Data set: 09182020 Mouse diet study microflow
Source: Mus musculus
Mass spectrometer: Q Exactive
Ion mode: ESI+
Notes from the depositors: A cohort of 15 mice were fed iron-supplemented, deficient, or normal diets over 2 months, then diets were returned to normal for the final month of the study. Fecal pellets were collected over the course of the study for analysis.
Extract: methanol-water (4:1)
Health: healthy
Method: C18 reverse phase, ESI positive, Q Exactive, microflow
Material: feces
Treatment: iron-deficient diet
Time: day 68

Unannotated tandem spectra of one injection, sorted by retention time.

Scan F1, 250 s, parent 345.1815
m/z,intensità (%)
89.0425,5
105.0701,6
117.0371,100
186.0948,9
202.1227,98
214.0896,14
230.1176,49

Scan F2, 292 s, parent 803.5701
m/z,intensità (%)
133.1019,2
147.1174,2
159.1171,6
161.1329,2
171.1177,3
173.1330,3
185.1330,3
199.1475,2
213.1278,5
213.1644,4
231.1387,3
281.2277,5
305.2267,3
323.2366,11
341.2477,100
355.2629,13
359.2579,30
373.2739,7

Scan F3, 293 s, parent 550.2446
m/z,intensità (%)
75.8977,3
78.1036,4
95.0860,4
147.1166,5
195.9839,3
355.2644,6
395.1661,8
397.1806,16
407.1631,5
409.1848,29
415.1882,7
418.0209,5
425.1766,4
427.1920,68
445.2032,100
463.2142,94
473.2049,5
481.2230,5

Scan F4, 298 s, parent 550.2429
m/z,intensità (%)
91.8846,9
95.0862,6
107.0865,5
142.0535,5
259.2081,5
342.0631,5
393.1927,5
395.1690,6
397.1801,6
407.1668,8
409.1802,25
427.1913,70
443.1850,12
445.2030,100
463.2147,45
491.2050,8
509.2195,81
527.2343,8
528.9572,6

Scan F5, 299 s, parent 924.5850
m/z,intensità (%)
107.0862,2
126.0223,17
135.1169,2
159.1177,3
199.1477,3
208.0637,7
209.1327,11
213.1642,3
227.1432,8
227.1789,4
241.1612,3
241.1936,3
309.2598,3
319.2418,18
337.2526,41
462.2676,100
480.2772,30
498.2887,11

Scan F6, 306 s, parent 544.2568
m/z,intensità (%)
142.0263,5
382.1590,5
384.1754,7
386.1900,5
390.1653,5
396.1746,5
406.1599,5
408.1745,24
412.1683,4
414.1856,6
424.1685,8
426.1854,71
428.1634,3
430.1788,3
440.1651,6
442.1799,5
444.1969,46
458.1743,7
460.1905,10
462.2065,100
476.1852,4
521.2488,7

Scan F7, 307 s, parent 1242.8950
m/z,intensità (%)
213.1642,3
245.1532,3
319.2424,5
337.2531,6
355.2632,100
373.2738,68
391.2840,4
426.3216,25
817.5798,2

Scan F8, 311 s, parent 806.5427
m/z,intensità (%)
282.2794,12
300.2901,16
318.3003,100

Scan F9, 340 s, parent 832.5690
m/z,intensità (%)
155.0107,6
175.2100,3
265.9051,3
268.2636,5
299.2581,100
379.2244,3
422.2665,27
440.2776,36
758.9732,4

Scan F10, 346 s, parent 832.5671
m/z,intensità (%)
91.8832,4
212.2572,4
268.2636,5
299.2583,100
357.2822,5
370.1009,5
377.7417,5
422.2676,27
440.2776,34

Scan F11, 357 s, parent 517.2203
m/z,intensità (%)
142.9386,100
499.3429,3
517.2233,18

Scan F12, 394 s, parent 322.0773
m/z,intensità (%)
95.0860,2
231.7319,2
266.9984,3
281.0504,15
283.0299,15
299.0618,100
299.1313,6

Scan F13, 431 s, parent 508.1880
m/z,intensità (%)
91.0579,11
149.0449,18
165.0910,14
167.0556,25
223.0638,90
225.0429,29
227.0218,7
268.9792,3
281.0511,16
283.0321,4
285.0100,12
297.0826,41
299.0618,100
303.0199,2
355.0704,38
359.0284,8
371.1016,22
373.0825,3
427.3592,3
429.0898,7
445.1218,3

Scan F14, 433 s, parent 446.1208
m/z,intensità (%)
91.0580,28
92.0572,4
136.0756,5
149.0453,11
149.0962,100
150.0997,49
165.0544,4
165.0908,11
166.0945,4
167.0558,14
168.0560,5
182.0818,5
189.1271,12
190.1311,9
225.0433,5
226.0434,4
342.0195,5
343.9963,4
359.0281,14
360.0290,40
428.3633,9
430.0901,4

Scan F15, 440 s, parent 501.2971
m/z,intensità (%)
93.0706,1
121.1026,1
151.8126,1
203.0685,2
220.1343,1
222.1928,1
321.2764,8
452.3311,1
483.3443,12
486.3328,2
501.2977,100

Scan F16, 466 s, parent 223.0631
m/z,intensità (%)
112.9672,29
140.9619,21
149.0240,8
158.9725,14
217.8040,7
223.0640,100

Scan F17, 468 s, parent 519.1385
m/z,intensità (%)
91.0580,13
149.0451,22
167.0556,28
221.0847,4
223.0639,4
225.0427,4
239.0949,9
259.2057,2
267.0001,2
281.0510,15
283.0308,9
299.0616,100
344.9760,13
359.0286,9
415.0353,11
501.3922,4

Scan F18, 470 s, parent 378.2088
m/z,intensità (%)
165.0356,2
331.1343,4
333.1515,6
335.1668,32
337.1823,100
353.1798,3
355.1925,23
366.3889,3
378.2078,12

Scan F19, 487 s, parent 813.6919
m/z,intensità (%)
125.0591,3
131.1488,3
170.0834,3
184.0737,7
367.3184,55
468.3598,9
469.3650,100
515.7336,3
553.5398,14
758.3947,3

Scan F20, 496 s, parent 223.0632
m/z,intensità (%)
125.3542,11
209.0115,14
223.0638,100

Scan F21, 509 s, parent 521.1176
m/z,intensità (%)
91.0579,6
149.0449,7
167.0554,10
223.0637,67
225.0428,53
227.0222,15
229.0002,2
239.0951,2
281.0508,18
283.0298,6
299.0616,100
344.9767,5
400.9852,2
415.0360,3
418.9950,4

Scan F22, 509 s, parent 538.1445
m/z,intensità (%)
91.0583,4
149.0453,7
167.0547,7
223.0636,90
225.0426,44
227.0215,11
239.0950,3
281.0506,18
283.0311,6
297.0847,5
299.0616,100
344.9756,3
359.0282,2
415.0371,3
418.9951,5
503.1069,4

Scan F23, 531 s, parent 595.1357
m/z,intensità (%)
91.0579,16
223.0638,20
225.0434,25
227.0219,6
268.9772,6
281.0502,17
281.0770,2
283.0305,8
285.0100,15
297.0809,4
299.0616,100
355.0698,40
373.0784,2

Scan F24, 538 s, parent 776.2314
m/z,intensità (%)
91.0579,51
114.0738,6
149.0450,16
167.0554,20
223.0637,32
225.0429,26
227.0220,5
239.0950,6
268.9789,16
281.0511,13
285.0097,55
297.0818,9
299.0617,79
303.0194,5
341.0172,8
344.9776,4
355.0699,100
359.0285,50
371.1013,32
373.0804,9
429.0885,26
445.1210,7

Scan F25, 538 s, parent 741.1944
m/z,intensità (%)
91.0579,27
114.0738,3
149.0448,22
167.0554,31
221.0842,6
225.0427,11
227.0234,3
239.0952,11
268.9783,2
281.0508,15
283.0305,7
285.0108,6
299.0616,100
324.9876,3
341.0193,4
342.9990,3
344.9759,12
355.0700,8
359.0286,30
415.0370,10
429.0906,7

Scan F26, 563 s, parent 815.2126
m/z,intensità (%)
91.0579,79
114.0738,9
149.0452,17
167.0555,30
221.0840,20
225.0430,22
239.0950,43
266.9979,5
268.9787,14
281.0513,11
283.0306,8
285.0104,57
299.0617,96
303.0214,8
344.9772,14
355.0698,100
359.0293,31
373.0806,6
418.9944,9
429.0970,6
652.6702,5
764.2119,5

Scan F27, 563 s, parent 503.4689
m/z,intensità (%)
136.0885,2
164.0833,23
165.0911,38
205.1223,7
430.3806,100

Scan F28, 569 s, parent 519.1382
m/z,intensità (%)
91.0579,16
114.0735,2
149.0450,24
167.0556,29
221.0843,4
223.0635,4
225.0434,6
239.0952,7
281.0511,18
283.0307,11
299.0617,100
344.9763,18
359.0277,7
415.0372,9

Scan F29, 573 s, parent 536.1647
m/z,intensità (%)
91.0579,11
149.0449,21
167.0555,24
221.0842,4
223.0637,4
225.0431,4
239.0948,8
281.0508,15
283.0303,7
299.0616,100
344.9763,16
359.0283,7
415.0367,11
503.1077,4

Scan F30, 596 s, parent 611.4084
m/z,intensità (%)
81.0706,5
95.0864,5
97.1019,3
126.0221,22
127.8316,2
149.0965,5
149.1324,3
165.0910,100
175.1131,5
191.1073,5
199.1116,4
203.1070,6
205.1220,25
274.2973,3
320.8908,3
392.8774,2
413.3405,5
414.2682,5
423.3322,4
441.3369,17
548.3406,4
566.3499,19

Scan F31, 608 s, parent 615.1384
m/z,intensità (%)
91.0579,14
93.9310,4
125.8547,5
241.0905,6
242.0954,6
244.0889,5
287.0069,6
302.0574,6
324.7852,5
357.0673,12
358.0687,16
359.0680,6
415.9677,5
431.9283,5
433.9066,6
615.1388,100

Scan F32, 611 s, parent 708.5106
m/z,intensità (%)
125.1262,2
327.0764,12
383.1417,25
439.2026,48
495.2659,100
551.3287,45
607.3911,53
663.4539,34
675.8154,2
